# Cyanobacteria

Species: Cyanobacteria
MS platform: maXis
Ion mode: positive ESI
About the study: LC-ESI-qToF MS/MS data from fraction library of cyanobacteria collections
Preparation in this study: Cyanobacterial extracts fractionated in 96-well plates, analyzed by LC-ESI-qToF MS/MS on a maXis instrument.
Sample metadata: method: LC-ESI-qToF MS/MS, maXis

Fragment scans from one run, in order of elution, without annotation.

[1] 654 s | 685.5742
134.999[0.35]
154.080[0.29]
158.961[0.56]
187.113[0.50]
200.951[0.32]
226.951[0.75]
251.200[0.36]
252.876[0.29]
265.143[0.32]
294.937[0.33]
302.856[0.39]
305.174[0.41]
307.878[0.32]
345.144[0.30]
363.152[0.34]
365.354[0.35]
371.151[0.29]
379.905[0.37]
393.282[0.43]
411.217[0.36]
417.231[0.39]
462.863[0.31]
474.517[0.35]
500.223[0.36]
513.971[0.41]
553.872[0.30]
594.285[0.31]
618.738[0.34]
620.407[0.32]
620.491[0.36]
660.798[0.35]
681.321[0.33]
682.324[0.82]
683.340[0.65]
683.441[1.00]
683.599[0.30]

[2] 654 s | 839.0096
89.087[0.10]
90.981[0.10]
175.125[0.09]
192.006[0.14]
193.116[0.10]
226.951[1.00]
227.953[0.09]
228.039[0.12]
294.941[0.08]
301.182[0.08]
306.897[0.08]
360.868[0.08]
362.926[0.16]
379.909[0.08]
391.221[0.10]
391.882[0.09]
406.228[0.09]
430.912[0.26]
431.935[0.09]
466.522[0.08]
497.272[0.08]
498.896[0.17]
530.872[0.09]
562.697[0.08]
566.886[0.32]
567.883[0.12]
570.348[0.08]
576.346[0.09]
632.595[0.09]
634.875[0.17]
692.845[0.10]
695.419[0.08]
702.861[0.23]
770.835[0.19]
821.759[0.10]
836.462[0.09]

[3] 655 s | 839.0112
146.981[0.09]
158.961[0.07]
182.893[0.08]
191.910[0.07]
211.082[0.10]
226.950[1.00]
227.952[0.08]
228.963[0.08]
265.960[0.08]
294.935[0.09]
327.011[0.09]
354.257[0.08]
356.910[0.07]
362.925[0.29]
413.185[0.07]
430.912[0.27]
435.217[0.07]
496.394[0.07]
498.904[0.08]
512.115[0.08]
515.895[0.08]
530.231[0.07]
565.245[0.12]
565.392[0.08]
566.888[0.32]
608.878[0.07]
618.748[0.08]
634.883[0.10]
635.918[0.08]
701.378[0.08]
702.390[0.10]
702.865[0.18]
770.851[0.10]
777.506[0.09]
817.788[0.09]
837.004[0.08]

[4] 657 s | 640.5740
131.047[0.75]
158.975[0.58]
173.158[0.58]
216.924[0.56]
226.949[0.86]
270.114[0.55]
272.198[0.49]
282.825[0.52]
297.001[0.60]
299.203[0.48]
311.295[0.53]
336.934[0.49]
360.256[0.48]
371.232[0.56]
384.055[0.49]
385.280[0.60]
422.880[0.58]
434.270[0.70]
438.786[0.56]
446.889[0.48]
463.206[0.49]
464.213[0.52]
482.526[0.56]
555.836[0.53]
571.312[0.51]
602.169[0.56]
618.629[0.51]
619.287[0.52]
630.929[0.52]
637.409[0.66]
637.971[0.69]
638.390[1.00]
638.472[0.96]
638.545[0.51]
638.600[0.49]
638.972[0.57]

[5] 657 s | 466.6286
149.953[0.78]
181.068[0.89]
187.037[0.69]
192.992[0.91]
198.076[0.78]
226.949[1.00]
228.267[0.85]
253.134[0.71]
265.960[0.80]
268.093[0.80]
270.310[0.76]
274.844[0.67]
275.157[0.69]
301.974[0.75]
352.802[0.73]
464.281[0.84]
464.350[0.71]

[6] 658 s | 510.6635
160.966[0.03]
218.063[0.03]
226.123[0.04]
226.953[0.04]
245.106[0.03]
252.874[0.03]
254.283[0.06]
255.286[0.08]
256.293[0.07]
258.278[0.06]
260.857[0.03]
260.889[0.03]
265.785[0.03]
270.315[0.08]
282.313[0.09]
286.310[0.05]
306.897[0.04]
307.801[0.03]
318.783[0.03]
349.040[0.03]
371.834[0.03]
419.841[0.03]
428.896[0.03]
430.910[0.04]
438.340[0.03]
441.299[0.03]
451.503[0.03]
492.549[0.05]
493.553[0.06]
494.560[0.03]
495.061[0.03]
506.102[0.03]
507.339[0.03]
508.349[0.04]
508.579[1.00]
508.802[0.04]

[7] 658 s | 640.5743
226.957[0.42]
228.958[0.32]
273.131[0.42]
290.245[0.37]
311.293[0.44]
319.046[0.45]
319.224[0.32]
321.867[0.37]
362.928[0.34]
368.870[0.37]
371.167[0.67]
373.151[0.41]
386.281[0.41]
391.272[0.35]
409.185[0.36]
430.918[0.58]
463.197[0.35]
505.775[0.42]
514.906[0.41]
537.297[0.35]
558.946[0.33]
570.458[0.50]
571.431[0.43]
590.284[0.33]
621.587[0.35]
625.578[0.35]
636.907[0.35]
637.404[0.88]
637.510[0.47]
638.393[0.61]
638.465[1.00]
638.609[0.33]

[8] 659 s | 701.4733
158.965[0.12]
177.095[0.12]
206.147[0.11]
226.949[0.65]
260.138[0.10]
294.932[0.14]
362.927[0.20]
430.914[1.00]
482.214[0.15]
483.210[0.14]
495.313[0.11]
498.903[0.25]
509.201[0.11]
510.195[0.16]
526.515[0.11]
530.620[0.11]
537.231[0.15]
541.221[0.37]
542.225[0.13]
543.227[0.10]
555.236[0.13]
556.243[0.30]
557.244[0.19]
559.270[0.19]
566.891[0.15]
581.244[0.14]
583.258[0.15]
598.286[0.12]
599.261[0.25]
611.266[0.19]
623.876[0.10]
655.280[0.18]
656.297[0.47]
657.302[0.60]
658.300[0.13]
659.329[0.16]

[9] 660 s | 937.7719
158.962[0.11]
177.167[0.09]
226.063[0.09]
226.948[0.52]
294.933[0.08]
308.137[0.16]
362.927[0.14]
430.910[0.11]
470.244[0.11]
503.246[0.10]
514.237[0.19]
515.236[0.09]
537.226[1.00]
538.230[0.46]
539.231[0.11]
554.218[0.11]
566.878[0.10]
581.208[0.14]
613.241[0.37]
614.241[0.38]
615.253[0.12]
629.233[0.24]
629.332[0.09]
630.242[0.10]
631.275[0.09]
634.876[0.16]
635.323[0.10]
659.280[0.89]
660.288[0.18]
661.301[0.10]
662.263[0.08]
702.866[0.09]
799.812[0.10]
860.612[0.09]
934.612[0.09]
935.598[0.10]

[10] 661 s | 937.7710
158.964[0.14]
174.933[0.10]
181.031[0.08]
216.930[0.08]
226.951[0.28]
251.213[0.08]
253.141[0.08]
286.078[0.08]
297.074[0.08]
329.182[0.08]
362.928[0.13]
415.722[0.08]
498.375[0.08]
503.240[0.08]
507.246[0.08]
514.236[0.14]
516.995[0.08]
537.227[1.00]
538.231[0.34]
566.886[0.13]
567.253[0.08]
585.246[0.10]
585.378[0.08]
588.894[0.08]
608.265[0.11]
613.241[0.60]
614.239[0.14]
629.239[0.30]
630.237[0.15]
634.883[0.10]
659.281[0.48]
660.290[0.31]
661.283[0.16]
662.262[0.09]
933.595[0.11]
934.606[0.09]

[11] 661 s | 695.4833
158.965[0.08]
226.948[0.15]
227.950[0.06]
330.034[0.06]
349.223[0.06]
393.232[0.06]
420.888[0.09]
434.064[0.07]
448.296[0.06]
488.236[0.07]
498.917[0.06]
501.229[0.06]
503.247[0.25]
504.249[0.08]
505.239[0.12]
535.773[0.06]
549.285[0.32]
550.292[0.29]
551.291[0.12]
552.324[0.06]
564.286[0.07]
565.273[0.07]
575.265[0.13]
576.280[0.07]
577.282[0.07]
579.299[0.06]
593.275[1.00]
594.278[0.46]
595.284[0.08]
607.711[0.07]
621.299[0.07]
632.307[0.06]
649.308[0.17]
665.461[0.06]
691.472[0.08]
693.250[0.14]

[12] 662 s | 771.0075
91.979[0.06]
123.116[0.06]
158.962[0.52]
159.965[0.06]
192.109[0.06]
194.996[0.12]
200.954[0.08]
226.951[1.00]
261.112[0.08]
272.984[0.06]
286.985[0.06]
294.938[0.07]
297.163[0.07]
337.216[0.06]
362.926[0.18]
363.934[0.12]
384.879[0.06]
430.912[0.17]
431.927[0.07]
456.427[0.08]
480.392[0.08]
496.294[0.07]
498.903[0.20]
499.897[0.12]
509.242[0.06]
533.514[0.07]
566.890[0.15]
632.827[0.06]
634.879[0.06]
638.391[0.08]
688.616[0.06]
697.758[0.08]
701.427[0.06]
702.883[0.07]
722.490[0.07]
767.502[0.09]

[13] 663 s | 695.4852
146.121[0.05]
158.961[0.07]
217.082[0.05]
226.953[0.09]
362.925[0.05]
420.887[0.07]
430.906[0.06]
479.235[0.05]
484.259[0.05]
492.206[0.07]
494.267[0.06]
501.220[0.05]
503.244[0.24]
504.246[0.21]
521.277[0.06]
549.283[0.19]
550.289[0.08]
563.359[0.05]
574.356[0.06]
575.267[0.09]
576.268[0.13]
577.279[0.05]
581.241[0.05]
593.275[1.00]
594.276[0.41]
595.275[0.10]
596.267[0.06]
621.320[0.05]
622.311[0.06]
649.301[0.09]
659.344[0.05]
664.443[0.07]
676.237[0.06]
692.461[0.09]
693.243[0.62]
693.469[0.10]

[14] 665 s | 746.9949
131.966[0.25]
177.097[0.36]
205.187[0.30]
226.948[1.00]
242.927[0.34]
260.885[0.25]
270.971[0.27]
294.944[0.27]
296.164[0.27]
313.264[0.31]
341.850[0.28]
409.821[0.38]
439.206[0.32]
446.896[0.29]
456.850[0.41]
474.934[0.25]
490.254[0.25]
505.210[0.27]
508.440[0.27]
509.859[0.32]
523.315[0.32]
542.512[0.25]
560.353[0.28]
560.791[0.28]
620.168[0.26]
633.427[0.37]
660.815[0.27]
663.483[0.30]
667.266[0.30]
705.509[0.27]
709.365[0.55]
710.979[0.34]
743.482[0.27]
743.573[0.30]
744.830[0.58]
745.419[0.40]

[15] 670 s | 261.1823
69.967[0.78]
131.960[0.89]
146.018[0.78]
168.149[1.00]
180.984[0.93]
182.940[0.78]
190.966[0.82]
190.985[0.91]
219.093[0.89]
259.109[0.78]
259.144[0.98]
259.275[0.67]

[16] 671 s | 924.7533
158.963[0.09]
226.949[0.08]
242.925[0.09]
243.943[0.06]
294.940[0.08]
362.923[0.08]
496.263[0.06]
509.585[0.06]
510.557[0.08]
537.224[1.00]
538.227[0.45]
539.235[0.08]
543.220[0.09]
565.258[0.08]
569.258[0.08]
581.218[0.08]
581.264[0.06]
593.265[0.08]
613.240[0.33]
614.251[0.26]
615.259[0.14]
640.279[0.09]
641.292[0.07]
642.295[0.08]
645.266[0.64]
646.273[0.45]
647.269[0.08]
647.353[0.06]
648.272[0.11]
788.746[0.07]
919.609[0.06]
920.593[0.11]
921.655[0.07]
922.013[0.42]
922.555[0.07]
923.021[0.09]

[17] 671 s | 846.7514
151.072[0.02]
155.063[0.02]
156.071[0.02]
158.963[0.03]
178.090[0.02]
206.121[0.03]
224.164[0.06]
226.950[0.04]
237.068[0.02]
243.176[0.03]
243.943[0.03]
246.109[0.03]
246.148[0.02]
250.101[0.06]
252.866[0.02]
264.166[0.02]
299.973[0.02]
377.202[0.05]
377.246[0.03]
378.189[0.05]
395.251[0.04]
430.916[0.03]
437.892[0.02]
451.670[0.03]
465.317[0.02]
487.283[0.02]
505.290[0.05]
518.377[0.02]
528.530[0.02]
574.379[0.03]
600.362[0.03]
618.372[1.00]
619.376[0.37]
620.381[0.08]
743.432[0.02]
788.081[0.02]

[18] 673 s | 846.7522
136.033[0.02]
154.086[0.02]
197.078[0.02]
225.167[0.02]
226.948[0.03]
246.107[0.05]
247.111[0.03]
250.104[0.03]
251.122[0.03]
264.154[0.05]
268.151[0.02]
352.799[0.02]
360.190[0.02]
377.200[0.03]
378.188[0.04]
395.248[0.06]
411.271[0.02]
430.903[0.02]
452.803[0.02]
455.093[0.02]
463.275[0.02]
477.270[0.02]
490.301[0.03]
491.280[0.03]
506.294[0.02]
566.915[0.02]
574.371[0.03]
618.371[1.00]
619.377[0.39]
620.377[0.07]
634.881[0.02]
715.447[0.02]
770.869[0.02]
779.556[0.03]
790.501[0.02]
843.523[0.02]

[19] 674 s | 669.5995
115.109[0.24]
158.961[0.32]
202.985[0.27]
218.060[0.30]
226.950[1.00]
227.951[0.32]
269.124[0.24]
283.262[0.56]
284.274[0.33]
284.841[0.28]
294.941[0.37]
299.903[0.28]
320.858[0.26]
362.923[0.82]
363.938[0.29]
396.264[0.26]
430.913[0.37]
456.286[0.29]
468.770[0.28]
498.290[0.26]
498.898[0.51]
531.828[0.28]
568.904[0.26]
593.204[0.36]
605.887[0.25]
629.447[0.24]
634.850[0.30]
640.430[0.32]
666.704[0.26]
666.776[0.27]
666.966[0.26]
667.958[0.35]

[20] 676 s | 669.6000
158.963[0.23]
173.153[0.32]
175.070[0.25]
223.751[0.19]
226.949[1.00]
227.949[0.24]
259.093[0.20]
259.917[0.24]
283.255[0.21]
329.244[0.29]
362.923[0.85]
364.930[0.20]
400.807[0.24]
430.909[0.75]
431.910[0.21]
447.096[0.23]
465.218[0.23]
465.978[0.20]
486.785[0.19]
498.906[0.35]
543.289[0.20]
584.401[0.26]
598.913[0.19]
628.624[0.20]
634.883[0.24]
640.444[0.29]
665.483[0.23]
666.976[0.24]
667.400[0.53]
667.982[0.19]
669.607[0.23]

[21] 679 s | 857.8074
200.951[0.17]
210.146[0.33]
224.160[0.54]
225.169[0.20]
226.949[0.48]
242.852[0.17]
246.145[0.20]
320.861[0.17]
322.274[0.18]
362.264[0.32]
363.265[0.53]
391.252[0.29]
420.877[0.17]
430.907[0.25]
438.494[0.17]
446.890[0.17]
451.247[0.43]
476.331[1.00]
477.348[0.22]
496.553[0.17]
519.367[0.18]
523.461[0.17]
536.275[0.27]
558.259[0.18]
581.267[0.24]
582.268[0.22]
583.907[0.19]
592.378[0.24]
603.429[0.32]
632.386[0.22]
633.365[0.23]
716.516[0.33]
717.520[0.20]
723.815[0.19]
791.562[0.17]
825.539[0.17]

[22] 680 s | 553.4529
135.090[0.03]
147.114[0.04]
148.125[0.03]
159.116[0.04]
199.148[0.03]
205.157[0.03]
211.140[0.03]
216.921[0.03]
225.161[0.03]
226.951[0.05]
229.210[0.03]
266.195[0.03]
280.215[0.03]
385.152[0.04]
394.480[0.03]
420.877[0.04]
430.911[0.03]
441.222[0.06]
481.265[0.03]
489.895[0.03]
492.546[0.14]
493.552[0.05]
494.551[0.04]
497.278[1.00]
497.368[0.04]
497.793[0.03]
498.282[0.18]
499.285[0.08]
514.961[0.03]
515.341[0.03]
519.328[0.03]
550.626[0.17]
550.705[0.03]
551.044[0.03]
551.355[0.13]
551.632[0.13]

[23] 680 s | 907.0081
158.970[0.25]
226.950[1.00]
294.936[0.13]
362.927[0.32]
404.915[0.10]
430.913[0.22]
441.877[0.09]
466.833[0.08]
470.344[0.08]
498.908[0.08]
503.202[0.08]
537.214[0.11]
555.242[0.12]
566.892[0.10]
574.247[0.11]
581.311[0.13]
583.318[0.08]
587.268[0.11]
591.250[0.10]
592.253[0.14]
605.868[0.08]
611.268[0.10]
611.312[0.09]
625.301[0.13]
631.249[0.12]
633.994[0.09]
634.876[0.25]
662.292[0.10]
702.867[0.32]
704.868[0.09]
770.852[0.36]
865.389[0.09]
885.005[0.09]
902.442[0.10]
903.589[0.18]
904.583[0.20]

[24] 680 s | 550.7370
155.088[0.09]
156.088[0.06]
168.095[0.07]
168.177[0.06]
171.124[0.06]
172.999[0.06]
174.134[0.06]
204.770[0.06]
208.095[0.06]
226.255[0.09]
234.141[0.07]
256.261[0.08]
267.287[0.06]
275.991[0.07]
333.252[0.06]
385.156[0.07]
386.294[0.07]
441.218[0.19]
442.212[0.07]
451.373[0.06]
453.731[0.07]
460.364[0.07]
488.953[0.06]
490.869[0.06]
492.552[0.14]
493.557[0.10]
494.542[0.08]
497.278[1.00]
498.278[0.17]
529.463[0.06]
533.592[0.06]
534.493[0.06]
547.334[0.07]
547.402[0.07]
548.343[0.07]
548.823[0.06]

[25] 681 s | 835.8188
100.911[0.08]
158.961[0.24]
170.087[0.09]
176.929[0.08]
198.923[0.09]
210.143[0.15]
224.164[0.08]
226.950[1.00]
227.949[0.08]
230.985[0.09]
245.110[0.08]
322.277[0.08]
333.216[0.08]
354.183[0.08]
362.926[0.16]
422.898[0.08]
430.912[0.30]
438.258[0.08]
494.557[0.08]
498.900[0.23]
499.927[0.07]
503.318[0.12]
549.415[0.07]
550.421[0.08]
563.443[0.29]
564.457[0.08]
566.893[0.25]
606.030[0.08]
629.612[0.08]
634.876[0.12]
698.894[0.08]
702.863[0.18]
703.875[0.13]
704.878[0.09]
756.527[0.08]
770.388[0.08]

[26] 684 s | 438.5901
175.046[0.53]
201.112[0.65]
214.254[0.72]
226.950[0.47]
228.136[0.53]
234.988[0.48]
242.283[0.93]
243.284[0.57]
269.908[0.48]
270.321[0.71]
271.319[0.55]
284.290[0.56]
301.159[0.57]
314.347[0.47]
331.138[0.61]
346.792[0.57]
371.160[0.73]
371.221[0.47]
372.164[1.00]
373.168[0.68]
379.247[0.53]
397.176[0.63]
397.291[0.67]
406.703[0.56]
407.220[0.75]
412.183[0.49]
416.330[0.47]
419.377[0.61]
435.284[0.52]

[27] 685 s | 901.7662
158.964[0.20]
203.030[0.12]
226.950[0.65]
239.128[0.11]
251.232[0.11]
289.904[0.09]
357.148[0.10]
388.856[0.12]
397.239[0.12]
401.937[0.10]
430.909[0.17]
466.236[0.09]
480.545[0.09]
498.903[0.17]
516.258[0.10]
520.235[0.10]
522.594[0.11]
531.235[0.19]
559.228[0.12]
559.267[0.11]
563.267[0.41]
564.267[0.17]
566.884[0.12]
568.191[0.11]
591.254[1.00]
592.259[0.16]
623.283[0.42]
624.289[0.20]
625.294[0.25]
693.600[0.10]
695.877[0.10]
844.090[0.10]
869.565[0.19]
870.554[0.23]
897.691[0.14]
899.588[0.10]

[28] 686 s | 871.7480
226.950[0.19]
227.967[0.05]
234.132[0.05]
239.158[0.04]
326.058[0.04]
347.704[0.04]
362.922[0.18]
420.841[0.05]
430.908[0.10]
446.871[0.05]
459.222[0.08]
491.269[0.07]
497.260[0.04]
498.898[0.12]
509.228[0.05]
531.249[0.04]
533.251[0.31]
534.134[0.06]
534.259[0.27]
549.269[0.05]
561.244[0.06]
566.889[0.07]
567.890[0.07]
570.913[0.05]
592.266[0.30]
593.271[1.00]
594.275[0.43]
595.282[0.15]
618.375[0.37]
619.374[0.11]
639.396[0.05]
702.857[0.06]
869.455[0.06]
869.574[0.06]
869.669[0.06]
871.741[0.06]

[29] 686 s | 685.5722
150.122[0.40]
158.966[0.62]
179.105[0.39]
199.091[0.33]
203.101[0.34]
216.924[0.33]
217.928[0.56]
226.951[0.72]
248.200[0.34]
263.164[0.64]
297.279[0.34]
311.924[0.56]
337.198[0.44]
376.260[0.38]
378.909[0.45]
379.913[0.75]
402.216[0.35]
420.845[0.40]
430.913[0.50]
438.424[0.43]
498.912[0.40]
502.389[0.32]
506.188[0.33]
522.184[0.33]
583.246[0.34]
593.193[0.34]
594.299[0.39]
595.226[0.34]
628.553[0.46]
645.484[0.35]
651.987[0.35]
681.775[0.48]
682.310[0.38]
682.679[0.38]
683.437[1.00]
683.512[0.40]

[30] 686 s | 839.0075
123.118[0.08]
158.962[0.10]
226.950[1.00]
242.924[0.07]
279.080[0.05]
291.081[0.06]
292.226[0.06]
294.944[0.06]
310.976[0.06]
313.173[0.07]
331.126[0.07]
362.924[0.12]
363.924[0.07]
369.165[0.05]
372.395[0.06]
419.287[0.06]
430.907[0.13]
437.882[0.05]
482.164[0.06]
498.905[0.14]
509.807[0.06]
531.286[0.07]
549.395[0.05]
549.428[0.05]
563.269[0.06]
566.886[0.32]
584.867[0.06]
634.878[0.16]
636.886[0.05]
655.834[0.05]
702.874[0.17]
704.993[0.06]
753.551[0.05]
768.521[0.05]
788.548[0.07]
820.688[0.06]

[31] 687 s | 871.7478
158.997[0.06]
162.059[0.04]
210.187[0.04]
224.183[0.04]
227.002[0.17]
232.201[0.04]
244.098[0.04]
247.170[0.03]
295.007[0.05]
329.235[0.04]
363.009[0.10]
365.024[0.03]
378.273[0.05]
403.047[0.03]
431.015[0.07]
450.305[0.03]
461.328[0.06]
499.007[0.08]
533.375[0.65]
534.381[0.16]
535.378[0.04]
564.566[0.03]
567.012[0.07]
592.402[0.55]
593.411[1.00]
593.644[0.03]
594.412[0.35]
594.526[0.04]
595.419[0.16]
597.431[0.08]
618.513[0.19]
619.516[0.11]
703.022[0.06]
865.539[0.04]
868.853[0.04]
869.845[0.03]

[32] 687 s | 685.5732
82.095[0.33]
151.145[0.39]
153.161[0.43]
158.999[0.40]
227.031[0.44]
235.060[0.39]
245.162[0.35]
252.934[0.38]
295.008[0.32]
320.938[0.42]
339.420[0.44]
343.203[0.37]
347.998[0.39]
384.404[0.35]
392.457[0.35]
418.430[0.35]
431.385[0.50]
448.002[0.33]
490.275[0.35]
496.375[0.32]
503.406[0.35]
510.913[0.34]
515.173[0.33]
547.507[0.34]
611.687[0.36]
619.291[0.44]
638.672[0.33]
665.596[0.39]
665.843[0.35]
677.469[0.33]
682.736[0.36]
683.586[1.00]
683.675[0.40]

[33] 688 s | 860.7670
137.161[0.04]
154.122[0.07]
224.214[0.07]
226.232[0.09]
227.002[0.23]
234.199[0.06]
237.121[0.05]
242.226[0.05]
250.157[0.08]
260.186[0.20]
279.194[0.05]
282.227[0.05]
295.004[0.06]
310.959[0.05]
320.933[0.08]
324.238[0.05]
377.292[0.06]
377.318[0.05]
378.330[0.05]
392.297[0.13]
395.336[0.10]
406.177[0.05]
519.420[0.08]
581.402[0.09]
582.405[0.05]
588.531[0.05]
604.491[0.06]
618.513[0.05]
619.526[0.06]
623.433[0.05]
632.350[0.05]
632.530[1.00]
633.532[0.50]
634.536[0.13]
635.534[0.11]
758.720[0.05]

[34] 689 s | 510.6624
149.056[0.04]
184.927[0.04]
190.778[0.04]
215.151[0.12]
227.002[0.04]
231.192[0.05]
242.974[0.05]
256.321[0.05]
289.154[0.04]
307.003[0.05]
318.863[0.04]
358.803[0.05]
372.261[0.06]
373.356[0.05]
381.266[0.04]
382.277[0.05]
387.391[0.04]
443.431[0.05]
451.268[0.04]
463.445[0.05]
470.373[0.04]
475.420[0.05]
492.661[0.07]
493.667[0.08]
496.508[0.04]
507.936[0.04]
508.164[0.04]
508.422[0.04]
508.695[1.00]

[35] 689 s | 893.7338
158.994[0.17]
227.001[0.19]
281.156[0.09]
327.140[0.09]
336.223[0.11]
354.976[0.09]
363.010[0.16]
372.257[0.10]
414.879[0.10]
417.396[0.10]
419.888[0.10]
431.009[0.12]
435.317[0.10]
449.098[0.09]
479.316[0.10]
495.669[0.09]
499.039[0.09]
537.375[0.09]
539.360[1.00]
540.365[0.46]
555.345[0.10]
569.020[0.10]
571.581[0.10]
579.387[0.09]
583.377[0.13]
591.377[0.09]
596.509[0.09]
611.422[0.12]
612.432[0.14]
625.039[0.10]
692.987[0.10]
856.295[0.10]
879.873[0.09]
889.781[0.22]
890.795[0.37]
891.805[0.14]

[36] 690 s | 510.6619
129.986[0.04]
226.948[0.05]
242.277[0.05]
242.912[0.03]
254.283[0.11]
258.282[0.11]
258.939[0.04]
268.296[0.06]
282.314[0.16]
283.319[0.04]
284.291[0.07]
299.208[0.04]
318.873[0.05]
328.756[0.04]
338.378[0.03]
340.363[0.04]
371.179[0.03]
373.160[0.06]
375.216[0.05]
381.195[0.04]
393.394[0.04]
441.287[0.06]
469.328[0.04]
470.370[0.03]
471.808[0.05]
480.890[0.05]
486.540[0.05]
489.811[0.07]
490.450[0.03]
492.550[0.11]
493.555[0.06]
507.291[0.05]
507.333[0.03]
508.332[0.06]
508.378[0.04]
508.579[1.00]

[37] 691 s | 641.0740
118.064[0.45]
226.955[1.00]
243.936[0.39]
283.262[0.36]
312.290[0.41]
362.925[0.38]
368.885[0.36]
371.156[0.40]
371.220[0.46]
384.384[0.41]
430.917[0.37]
469.373[0.36]
469.412[0.41]
469.917[0.34]
494.398[0.54]
507.142[0.94]
508.385[0.39]
515.889[0.44]
566.894[0.37]
570.325[0.46]
572.984[0.34]
606.892[0.37]
611.406[0.83]
611.450[0.59]
637.385[0.38]
638.406[0.44]
638.464[0.35]
638.502[0.61]
638.607[0.36]
638.650[0.39]
639.412[0.86]

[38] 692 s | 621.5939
134.012[0.57]
137.063[0.55]
138.031[0.65]
139.035[0.90]
158.961[0.73]
200.949[0.53]
202.127[0.70]
212.823[0.62]
226.949[0.74]
235.125[0.95]
267.115[0.63]
282.311[0.73]
295.167[0.63]
297.136[0.57]
311.302[0.57]
323.189[0.63]
330.837[0.68]
340.352[0.57]
350.255[0.70]
352.919[0.54]
354.970[0.66]
358.379[0.58]
363.240[0.63]
376.243[0.92]
394.270[0.80]
407.272[0.70]
415.381[0.54]
420.785[0.80]
420.883[0.54]
450.342[0.63]
478.375[0.65]
494.350[0.57]
604.473[0.99]
618.235[0.57]
618.437[0.54]
619.431[1.00]

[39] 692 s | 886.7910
226.952[0.20]
234.150[0.05]
243.943[0.05]
260.129[0.07]
264.155[0.05]
265.140[0.05]
278.140[0.05]
333.056[0.05]
362.917[0.05]
383.339[0.05]
392.202[0.10]
395.248[0.05]
430.916[0.07]
490.294[0.06]
510.568[0.05]
519.300[0.08]
531.239[0.10]
532.242[0.11]
539.238[0.08]
549.250[0.05]
551.259[0.11]
552.249[0.06]
559.216[0.05]
588.408[0.05]
591.263[0.14]
592.273[0.06]
608.259[0.07]
609.273[0.25]
610.277[0.10]
611.279[0.05]
612.275[0.12]
632.384[1.00]
633.393[0.35]
634.392[0.09]
857.546[0.06]
869.566[0.07]

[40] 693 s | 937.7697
158.963[0.12]
226.950[0.36]
362.925[0.15]
503.258[0.08]
504.251[0.10]
514.230[0.11]
515.231[0.08]
523.255[0.08]
537.225[0.67]
538.223[0.20]
539.233[0.19]
553.215[0.22]
558.224[0.09]
566.244[0.11]
566.892[0.08]
567.245[0.13]
581.216[0.14]
582.217[0.15]
585.241[0.09]
586.241[0.09]
594.272[0.11]
595.273[0.09]
613.237[0.42]
614.247[0.21]
629.235[0.70]
630.242[0.39]
634.867[0.10]
654.296[0.08]
659.284[1.00]
660.283[0.41]
661.288[0.12]
662.258[0.14]
702.863[0.09]
770.853[0.13]
933.595[0.50]
934.607[0.37]
